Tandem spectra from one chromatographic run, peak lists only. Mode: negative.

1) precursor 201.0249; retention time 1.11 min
201.0249[12.5]
159.0141[5.9]
157.0348[5.4]
59.0124[100.0]

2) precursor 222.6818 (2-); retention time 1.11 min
241.0383[36.7]
206.9965[39.1]
149.0086[66.1]
93.0000[40.8]
74.9893[100.0]

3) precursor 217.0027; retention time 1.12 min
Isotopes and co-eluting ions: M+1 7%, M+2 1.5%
217.0028[15.9]
174.9916[38.5]
59.0124[100.0]

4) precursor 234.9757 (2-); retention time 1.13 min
207.9517[4.3]
59.0124[100.0]

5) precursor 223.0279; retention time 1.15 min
223.0280[100.0]
206.9966[2.5]
155.1438[0.5]
149.0553[0.5]
149.0085[4.0]
93.9124[0.5]
92.9998[2.4]
74.9893[4.7]

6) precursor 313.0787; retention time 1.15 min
282.2504[5.1]
93.0000[10.5]
91.0206[100.0]
74.9894[7.3]
57.0509[4.8]

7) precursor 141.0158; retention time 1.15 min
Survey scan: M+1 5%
59.0124[100.0]

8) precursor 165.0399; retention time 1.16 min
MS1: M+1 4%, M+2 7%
165.0399[17.4]
149.0085[100.0]
92.9999[7.4]
91.0208[5.0]
74.9892[4.7]

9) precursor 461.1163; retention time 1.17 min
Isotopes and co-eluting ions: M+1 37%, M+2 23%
445.0833[9.6]
440.8479[5.4]
371.0661[95.3]
339.0044[14.5]
282.9958[7.6]
281.7861[4.9]
281.0152[28.2]
89.0414[100.0]
58.8930[4.8]

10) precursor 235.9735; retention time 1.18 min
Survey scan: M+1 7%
208.9499[5.4]
191.9827[6.1]
59.0124[100.0]

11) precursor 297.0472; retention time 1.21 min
297.0482[100.0]
281.0171[20.6]
264.9859[32.9]
149.0086[37.2]
55.8916[9.5]

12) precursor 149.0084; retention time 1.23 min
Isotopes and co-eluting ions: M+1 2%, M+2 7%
149.0085[100.0]
136.9728[5.3]
131.0599[8.2]
107.0599[5.5]
91.0286[12.2]
79.0837[4.8]
74.9894[5.2]
65.9971[15.6]
65.0131[14.9]
58.9227[3.9]
57.0849[3.9]

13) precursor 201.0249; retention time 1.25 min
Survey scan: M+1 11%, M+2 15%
201.0249[11.9]
159.0140[6.5]
157.0346[5.0]
59.0124[100.0]

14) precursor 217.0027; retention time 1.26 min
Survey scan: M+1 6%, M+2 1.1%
217.0024[17.4]
174.9916[41.0]
59.0124[100.0]

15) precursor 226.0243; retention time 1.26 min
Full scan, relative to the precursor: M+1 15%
226.0258[100.0]
151.0668[2.8]
124.8761[3.2]
71.0810[3.1]

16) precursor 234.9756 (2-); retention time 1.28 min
207.9523[9.4]
59.0124[100.0]

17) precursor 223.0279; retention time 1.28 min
223.0279[100.0]
206.9959[2.3]
149.0086[3.8]
93.0000[2.5]
74.9893[5.1]
59.9658[0.6]

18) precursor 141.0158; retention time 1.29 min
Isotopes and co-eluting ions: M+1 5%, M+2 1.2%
59.0124[100.0]

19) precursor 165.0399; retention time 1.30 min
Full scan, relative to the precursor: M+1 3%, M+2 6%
165.0400[15.2]
149.0085[100.0]
92.9999[7.2]
74.9891[5.0]

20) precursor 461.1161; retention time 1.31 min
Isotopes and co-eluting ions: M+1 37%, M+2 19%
461.1187[7.7]
445.0864[6.7]
371.0659[100.0]
339.0032[14.3]
282.9969[6.9]
281.0154[28.7]
259.9959[5.1]
154.0366[4.4]
128.0216[4.4]
89.0413[82.7]

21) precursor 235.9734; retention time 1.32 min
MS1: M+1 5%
191.9821[5.0]
59.0124[100.0]

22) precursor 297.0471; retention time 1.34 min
297.0471[100.0]
281.0150[25.7]
264.9852[50.2]
162.0750[9.3]
149.0086[69.7]

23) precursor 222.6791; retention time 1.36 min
206.9957[39.2]
149.0084[72.9]
93.0000[43.4]
74.9893[100.0]

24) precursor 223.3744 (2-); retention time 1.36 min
241.0383[22.3]
206.9963[40.3]
149.0085[59.5]
93.0000[33.3]
74.9893[100.0]

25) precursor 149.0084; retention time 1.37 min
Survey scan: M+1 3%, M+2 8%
149.0085[100.0]
131.0605[5.6]
122.0471[4.3]
92.9999[8.9]
91.0290[6.6]
74.9895[5.3]
65.9969[7.0]
65.0131[15.6]
51.9647[3.1]

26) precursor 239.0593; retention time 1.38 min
223.0280[100.0]
91.0207[10.5]

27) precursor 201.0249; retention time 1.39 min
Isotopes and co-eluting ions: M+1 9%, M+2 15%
201.0250[10.7]
159.0140[6.0]
157.0347[5.4]
59.0124[100.0]

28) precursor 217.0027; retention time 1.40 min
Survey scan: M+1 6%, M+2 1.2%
217.0025[16.7]
174.9916[37.0]
59.0124[100.0]

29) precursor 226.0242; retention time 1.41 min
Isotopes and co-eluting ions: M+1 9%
226.0260[100.0]
209.9937[3.4]
94.9969[2.8]
74.9889[2.2]

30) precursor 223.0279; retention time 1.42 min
223.0279[100.0]
206.9967[2.0]
183.0050[0.5]
176.9864[0.5]
149.0088[3.2]
92.9998[2.1]
74.9893[5.2]

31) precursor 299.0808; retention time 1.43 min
282.9951[11.3]
239.0596[15.0]
167.0191[4.7]
149.0083[15.6]
59.0124[100.0]

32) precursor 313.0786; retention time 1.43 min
268.8914[4.5]
223.0280[27.9]
184.9675[4.8]
92.9998[11.6]
91.0207[100.0]
74.9892[11.7]

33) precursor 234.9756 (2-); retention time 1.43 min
207.9527[5.5]
59.0124[100.0]

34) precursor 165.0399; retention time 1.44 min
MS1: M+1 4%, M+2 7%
165.0400[15.1]
149.0085[100.0]
93.0000[5.7]
91.0207[5.2]
74.9894[4.6]

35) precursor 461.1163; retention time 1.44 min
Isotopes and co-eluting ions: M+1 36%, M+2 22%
445.0851[11.9]
391.3983[4.1]
371.0662[100.0]
355.0338[9.4]
339.0035[15.1]
281.0165[27.7]
89.0414[82.9]

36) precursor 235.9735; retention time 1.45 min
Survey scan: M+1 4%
191.9834[6.1]
59.0124[100.0]

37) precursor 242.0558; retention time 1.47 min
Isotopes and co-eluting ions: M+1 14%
226.0257[100.0]
225.0244[8.0]
224.0283[39.2]
93.0176[4.0]
91.0207[4.7]

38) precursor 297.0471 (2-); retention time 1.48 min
315.0576[13.0]
299.0265[46.0]
297.0473[100.0]
281.0166[23.5]
264.9840[41.7]
149.0085[67.5]
97.5784[6.0]
95.8657[7.0]
90.6695[8.5]
79.7397[7.5]
67.1838[5.8]
65.4883[5.1]
65.3153[6.0]
56.0466[6.3]
53.9742[6.3]
53.7039[6.2]
50.9692[5.5]

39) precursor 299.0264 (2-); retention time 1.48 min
301.0068[4.6]
282.9954[21.3]
239.0592[11.7]
223.0281[4.9]
149.0083[12.8]
59.0124[100.0]

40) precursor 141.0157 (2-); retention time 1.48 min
59.0124[100.0]

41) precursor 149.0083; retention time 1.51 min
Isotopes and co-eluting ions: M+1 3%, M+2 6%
149.0085[100.0]
131.0602[7.9]
104.0494[3.4]
93.0001[7.9]
91.0287[4.7]
74.9895[5.7]
67.0285[3.3]
65.9972[5.7]
65.0130[7.3]
62.0186[3.2]

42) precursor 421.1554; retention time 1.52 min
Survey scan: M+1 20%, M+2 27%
411.1049[100.0]
394.7097[99.8]
325.4834[94.4]
77.7875[81.7]
55.4273[78.4]

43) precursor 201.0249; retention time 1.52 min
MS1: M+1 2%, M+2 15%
201.0249[13.5]
159.0140[6.7]
157.0346[5.1]
59.0124[100.0]

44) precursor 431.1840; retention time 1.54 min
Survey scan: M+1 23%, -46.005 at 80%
311.6350[92.6]
305.7199[97.1]
253.4891[100.0]
239.7104[85.2]
226.2097[99.6]
182.5555[77.8]
118.2068[72.0]
111.1840[73.5]
99.7882[73.2]
74.5881[67.6]
54.6988[66.7]

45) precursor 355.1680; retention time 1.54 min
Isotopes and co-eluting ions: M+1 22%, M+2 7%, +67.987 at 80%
355.1678[100.0]
205.1580[13.0]
148.9996[33.3]
122.9180[10.7]
78.9574[7.9]
58.9402[7.5]

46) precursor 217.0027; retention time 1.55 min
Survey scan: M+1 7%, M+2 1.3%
217.0024[16.1]
174.9916[38.3]
59.0124[100.0]

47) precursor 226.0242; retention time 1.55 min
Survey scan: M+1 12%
226.0257[100.0]
152.0060[2.1]
127.7684[2.5]
120.6649[2.3]
75.7246[2.0]
66.3645[2.0]
56.0971[1.7]

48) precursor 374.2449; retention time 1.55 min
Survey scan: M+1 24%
374.2450[100.0]
320.3716[6.4]
241.8294[5.6]
112.9679[6.3]
62.9945[5.3]

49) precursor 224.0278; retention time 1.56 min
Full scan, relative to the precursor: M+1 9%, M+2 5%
224.0284[100.0]
207.9965[2.0]
150.0086[2.2]
149.0083[1.5]
103.9919[0.5]
93.9993[1.4]
92.9997[1.8]
75.9889[0.8]
74.9892[3.0]

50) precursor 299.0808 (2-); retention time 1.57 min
301.0059[10.9]
282.9946[53.0]
266.9644[9.4]
239.0595[12.9]
223.0260[5.2]
167.0196[6.2]
150.9883[6.2]
149.0086[20.5]
59.0124[100.0]

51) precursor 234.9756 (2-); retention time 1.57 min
207.9521[4.5]
148.9373[5.6]
59.0124[100.0]

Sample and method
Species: Homo sapiens
MS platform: Thermo Scientific Q Exactive Orbitrap
Sample: time: run-in end (before transplantation); method: lipidomics negative mode; treatment: intracerebroventricular transplantation of allogeneic neural stem cells; clinical group: secondary progressive multiple sclerosis; material: cerebrospinal fluid; time group: REND
Project: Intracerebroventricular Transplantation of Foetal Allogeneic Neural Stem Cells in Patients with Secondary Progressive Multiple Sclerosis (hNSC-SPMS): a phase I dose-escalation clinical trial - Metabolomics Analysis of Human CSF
